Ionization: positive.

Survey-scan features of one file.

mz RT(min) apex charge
421.011 4.45 4.8e1 -
205.043 4.45 4.5e1 -
206.051 4.45 3.6e1 -
452.031 4.46 4.3e1 -
815.312 4.46 4.4e1 -
154.989 4.47 4.8e1 -
130.009 4.48 6.3e1 -
440.104 4.55 1.5e2 -
826.282 4.55 8.8e1 -
189.128 4.55 5.6e1 1
411.153 4.55 4.3e1 -
425.158 4.55 3.8e1 -
147.120 4.55 3.6e1 -
772.246 4.56 5.0e1 1
575.160 4.57 8.0e1 -
528.051 4.58 8.8e1 -
632.068 4.59 1.1e2 -
674.100 4.59 7.4e1 1
601.145 4.60 4.1e1 1
569.075 4.62 3.7e1 -
503.180 4.64 1.4e2 -
538.216 4.64 4.2e1 1
504.191 4.64 4.0e1 -
540.232 4.67 9.0e1 -
102.013 4.67 5.4e1 -
219.101 4.68 1.4e2 -
186.959 4.68 7.4e1 -
576.123 4.68 5.3e1 -
541.228 4.68 3.6e1 -
783.272 4.68 3.9e1 -
512.192 4.72 8.1e1 -
374.136 4.72 5.1e1 -
130.065 4.74 3.5e1 -
436.168 4.78 3.5e1 -
397.161 4.78 3.4e1 -
186.957 4.79 8.9e1 -
355.111 4.79 6.6e1 -
441.123 4.79 5.3e1 -
154.992 4.79 3.6e1 -
110.019 4.82 4.7e1 -
130.009 4.83 6.5e1 -
366.172 4.85 4.2e1 -
733.069 4.85 6.5e1 -
719.096 4.86 1.3e2 -
503.112 4.86 7.7e1 -
1072.123 4.86 4.2e1 -
231.054 4.86 3.5e1 -
383.104 4.87 1.5e2 -
379.037 4.87 1.4e2 -
1414.202 4.87 1.4e2 -
700.138 4.87 1.4e2 -
1059.113 4.87 1.3e2 -
1038.238 4.87 1.2e2 1
426.153 4.87 1.1e2 -
531.099 4.87 9.6e1 1
355.060 4.87 8.9e1 -
369.092 4.87 8.1e1 1
738.070 4.87 7.3e1 -
700.618 4.87 6.2e1 -
326.060 4.87 6.1e1 -
589.105 4.87 5.6e1 -
372.117 4.87 5.3e1 -
803.113 4.87 4.9e1 -
1049.169 4.87 4.5e1 -
1044.175 4.87 4.2e1 -
1090.111 4.87 3.7e1 -
1073.133 4.88 1.2e2 -
1019.201 4.88 1.2e2 1
665.119 4.88 9.5e1 -
1060.133 4.88 8.4e1 -
663.102 4.88 8.4e1 1
1413.195 4.88 8.3e1 -
373.070 4.88 7.6e1 -
331.114 4.88 7.6e1 -
739.075 4.88 7.4e1 -
696.150 4.88 6.2e1 -
885.171 4.88 5.1e1 -
335.058 4.88 4.5e1 -
499.069 4.88 4.3e1 -
989.161 4.88 3.8e1 -
773.169 4.88 3.7e1 -
545.117 4.89 1.0e2 1
413.010 4.89 7.8e1 -
619.066 4.89 7.6e1 -
1399.188 4.89 6.7e1 1
327.065 4.89 6.3e1 -
351.011 4.89 5.9e1 -
367.009 4.89 4.2e1 -
766.077 4.89 3.8e1 -
350.008 4.90 1.0e2 -
1072.110 4.90 3.7e1 -
229.976 4.90 6.6e1 -
464.203 4.90 6.5e1 -
147.045 4.90 5.4e1 -
575.159 4.90 5.4e1 -
815.137 4.90 5.2e1 -
450.186 4.91 1.3e2 -
457.103 4.91 7.3e1 -
257.103 4.91 6.8e1 -
419.143 4.91 3.9e1 -
561.144 4.94 9.7e1 -
251.187 4.94 6.2e1 -
947.244 4.95 4.6e1 -
373.080 4.95 3.8e1 -
718.037 4.95 3.5e1 -
364.062 4.95 3.4e1 -
339.066 4.96 1.2e2 -
733.064 4.96 9.0e1 -
529.020 4.96 7.9e1 1
739.063 4.96 7.7e1 1
1073.111 4.96 4.4e1 -
875.267 4.96 3.5e1 -
207.417 4.96 1.3e2 -
372.124 4.96 1.2e2 -
209.073 4.96 7.9e1 -
393.993 4.96 7.9e1 -
207.480 4.96 7.7e1 -
1128.030 4.96 4.7e1 -
386.139 4.96 4.5e1 -
380.049 4.97 3.8e1 -
1181.256 5.01 5.5e1 1
1181.271 5.01 7.7e1 -
341.130 5.05 9.2e1 -
718.259 5.05 3.8e1 -
191.033 5.07 7.8e1 -
182.192 5.07 9.6e1 -
186.957 5.07 7.2e1 -
102.017 5.10 4.1e1 -
335.060 5.11 5.1e1 -
191.143 5.12 4.1e1 -
612.106 5.12 3.6e1 1
559.190 5.13 4.1e1 -
154.992 5.15 3.7e1 -
437.052 5.19 6.0e1 1
384.141 5.19 5.8e1 -
222.097 5.20 6.9e1 -
238.094 5.20 4.7e1 -
209.153 5.21 3.7e1 -
400.140 5.22 3.5e1 -
102.013 5.24 4.9e1 -
186.959 5.25 7.7e1 -
154.989 5.27 4.2e1 -
487.120 5.28 3.9e1 -
128.953 5.30 7.8e1 -
481.182 5.30 3.8e1 -
839.313 5.34 1.0e2 1
154.993 5.37 3.4e1 -
502.162 5.39 5.1e1 1
102.016 5.40 4.1e1 -
1216.377 5.40 9.8e1 1
1207.314 5.40 9.5e1 1
638.227 5.40 8.0e1 1
687.106 5.40 5.3e1 1
663.128 5.40 5.2e1 -
647.105 5.40 4.8e1 -
1185.329 5.40 4.4e1 -
369.115 5.40 4.2e1 -
440.063 5.40 4.2e1 -
560.139 5.40 3.8e1 -
616.147 5.40 3.4e1 -
1223.288 5.41 8.8e1 1
557.150 5.41 8.3e1 1
441.045 5.41 7.6e1 -
615.155 5.41 7.2e1 -
611.199 5.41 7.0e1 -
579.154 5.41 4.8e1 -
635.145 5.41 4.4e1 -
692.088 5.42 8.9e1 -
623.145 5.42 6.1e1 -
351.100 5.42 5.0e1 1
154.990 5.42 3.9e1 -
559.131 5.43 7.1e1 -
663.138 5.43 4.8e1 -
482.064 5.43 3.5e1 -
351.107 5.44 4.8e1 -
624.206 5.45 1.4e2 -
631.126 5.45 4.5e1 1
594.177 5.46 4.7e1 -
624.213 5.50 7.5e1 -
593.165 5.52 4.3e1 -
186.958 5.53 8.2e1 -
102.014 5.53 5.3e1 -
154.993 5.56 4.8e1 -
154.990 5.66 4.4e1 -
111.984 5.67 4.0e1 -
559.137 5.67 3.5e1 -
102.017 5.68 5.4e1 -
577.171 5.69 3.9e1 -
646.089 5.72 9.9e1 -
777.314 5.72 5.0e1 1
593.165 5.72 8.7e1 -
441.041 5.72 6.5e1 -
687.110 5.72 4.6e1 -
617.129 5.73 9.3e1 1
647.094 5.73 7.6e1 -
457.198 5.73 6.0e1 1
631.127 5.73 4.9e1 -
207.154 5.73 4.3e1 -
693.092 5.73 3.4e1 -
610.191 5.74 7.0e1 -
687.099 5.74 3.9e1 1
209.157 5.76 3.7e1 -
615.154 5.77 6.0e1 -
368.102 5.77 3.5e1 -
309.223 5.78 5.0e1 -
186.956 5.79 8.4e1 -
576.162 5.79 6.2e1 -
154.992 5.85 3.7e1 -
102.016 5.88 4.8e1 -
138.129 5.89 1.1e2 -
218.103 5.89 8.1e1 -
422.121 5.89 8.0e1 -
875.257 5.89 5.4e1 -
502.075 5.89 4.5e1 -
516.068 5.89 3.4e1 -
532.034 5.89 1.5e2 1
202.126 5.89 1.3e2 -
252.108 5.89 1.1e2 1
838.327 5.89 8.1e1 -
714.273 5.90 7.7e1 -
536.023 5.90 4.2e1 1
474.147 5.91 4.2e1 -
111.980 5.92 3.7e1 -
414.153 5.93 8.8e1 1
218.105 5.93 6.2e1 -
853.325 5.98 5.8e1 -
158.002 6.00 9.6e1 -
610.197 6.04 6.4e1 1
141.961 6.05 8.3e1 -
807.316 6.06 3.5e1 -
336.103 6.09 7.7e1 1
610.201 6.11 3.7e1 -
160.076 6.11 3.5e1 -
543.198 6.12 8.4e1 1
207.066 6.16 6.9e1 -
823.313 6.16 4.6e1 -
592.159 6.18 4.4e1 -
169.981 6.23 3.6e1 -
576.161 6.24 1.1e2 -
154.989 6.24 4.6e1 -
805.304 6.30 3.8e1 -
112.017 6.33 4.7e1 -
525.184 6.33 1.1e2 1
191.145 6.33 6.3e1 -
597.109 6.33 4.9e1 -
596.109 6.34 7.2e1 -
545.202 6.37 3.8e1 -
111.985 6.40 3.6e1 -
141.960 6.44 7.9e1 -
158.004 6.57 1.2e2 -
111.982 6.60 4.2e1 -
154.990 6.60 5.8e1 -
102.014 6.67 6.3e1 -
111.981 6.70 3.9e1 -
111.984 6.74 3.6e1 -
154.992 6.79 4.3e1 -
182.974 6.83 4.0e1 -
143.041 6.89 3.4e1 -
171.994 6.91 3.6e1 -
111.983 6.92 4.0e1 -
112.016 6.96 4.2e1 -
158.005 6.97 1.1e2 -
159.965 6.98 3.5e1 -
154.991 6.99 5.5e1 -
182.978 7.04 3.4e1 -
159.968 7.12 3.8e1 -
163.039 7.13 4.1e1 -
154.987 7.23 5.2e1 -
169.980 7.27 3.7e1 -
102.015 7.30 4.5e1 -
171.997 7.34 3.5e1 -
110.019 7.38 6.0e1 -
158.004 7.40 1.2e2 -
112.017 7.42 5.3e1 -
141.958 7.44 7.1e1 -
159.967 7.46 3.5e1 -
111.985 7.47 4.4e1 -
102.014 7.50 5.7e1 -
130.968 7.51 1.2e2 -
111.984 7.64 4.4e1 -
159.969 7.84 3.4e1 -
128.952 7.85 8.2e1 -
482.212 7.94 8.4e1 1
335.056 7.95 4.2e1 -
111.982 7.95 3.9e1 -
518.096 7.97 6.6e1 1
335.061 7.97 5.4e1 -
182.984 8.08 3.8e1 -
169.980 8.09 3.8e1 -
130.009 8.10 8.3e1 -
141.961 8.14 8.2e1 -
482.210 8.14 4.7e1 -
159.969 8.18 3.5e1 -
482.216 8.19 4.8e1 -
228.194 8.22 6.6e1 -
154.990 8.24 5.6e1 -
186.958 8.31 1.1e2 -
102.014 8.40 4.4e1 -
182.978 8.41 3.5e1 -
154.991 8.41 5.0e1 -
228.198 8.42 4.7e1 -
111.985 8.43 4.3e1 -
387.177 8.45 4.1e1 -
102.014 8.66 5.0e1 -
186.957 8.72 1.0e2 -
139.989 8.78 3.8e1 -
128.952 8.79 9.0e1 -
154.991 8.79 5.3e1 -
130.010 8.80 7.2e1 -
486.091 8.92 1.3e2 -
425.137 8.92 9.8e1 -
281.101 8.92 9.7e1 -
369.166 8.92 8.3e1 -
489.228 8.92 7.2e1 -
455.212 8.92 5.5e1 -
795.318 8.92 5.2e1 -
147.067 8.92 4.0e1 -
811.283 8.92 3.6e1 -
425.127 8.93 9.1e1 -
487.090 8.93 7.6e1 -
827.247 8.93 5.5e1 1
826.244 8.93 5.3e1 -
489.095 8.93 3.9e1 -
409.156 8.94 9.4e1 1
366.036 8.94 4.4e1 -
432.236 8.95 1.3e2 -
455.203 8.95 3.9e1 -
432.230 8.97 1.4e2 -
159.969 9.02 3.5e1 -
433.234 9.03 3.7e1 -
425.134 9.04 6.7e1 -
186.958 9.06 1.0e2 -
486.087 9.06 7.9e1 -
159.965 9.07 3.4e1 -
102.013 9.11 3.8e1 -
154.991 9.14 4.4e1 -
130.968 9.16 1.0e2 -
141.963 9.17 7.6e1 -
389.183 9.17 6.9e1 -
111.985 9.18 4.7e1 -
141.960 9.19 7.0e1 -
288.286 9.25 4.3e1 -
267.120 9.26 7.2e1 -
432.232 9.27 9.5e1 1
389.179 9.27 5.1e1 -
242.283 9.29 9.1e1 -
466.212 9.31 5.2e1 -
369.167 9.32 4.4e1 -
404.201 9.35 1.1e2 -
154.993 9.35 3.6e1 -
281.099 9.37 3.8e1 -
102.015 9.38 4.2e1 -
267.124 9.39 6.4e1 -
466.212 9.39 5.2e1 -
486.085 9.39 4.2e1 -
405.208 9.40 4.3e1 -
154.995 9.44 4.2e1 -
141.961 9.45 7.9e1 -
288.289 9.47 4.4e1 1
139.989 9.47 3.5e1 -
169.980 9.48 3.7e1 -
154.989 9.56 4.9e1 -
139.989 9.67 3.8e1 -
154.993 9.67 3.6e1 -
141.961 9.72 7.3e1 -
184.978 9.73 3.8e1 -
111.986 9.73 3.8e1 -
102.018 9.78 3.6e1 -
325.235 9.81 9.7e1 -
469.270 9.81 4.7e1 -
242.285 9.83 5.3e1 -
184.985 9.85 3.7e1 -
154.990 9.86 5.4e1 -
102.015 9.90 3.6e1 -
128.952 9.91 7.2e1 -
111.983 9.93 3.7e1 -
154.994 10.03 4.1e1 -
154.989 10.05 5.0e1 -
353.262 10.08 5.2e1 -
182.974 10.16 4.3e1 -
154.992 10.23 4.4e1 -
186.958 10.26 8.8e1 -
325.233 10.27 3.8e1 1
354.278 10.31 4.9e1 -
184.988 10.31 3.9e1 -
111.986 10.36 3.6e1 -
154.989 10.40 4.5e1 -
184.988 10.41 3.5e1 -
141.962 10.42 7.1e1 -
354.276 10.46 3.5e1 -
154.989 10.49 4.6e1 -
128.953 10.54 6.3e1 -
158.006 10.58 9.2e1 -
141.959 10.60 5.9e1 -
354.275 10.61 3.8e1 -
354.281 10.72 4.2e1 -
141.960 10.76 6.9e1 1
182.979 10.77 3.5e1 -
186.961 10.81 9.0e1 -
139.990 10.90 4.5e1 -
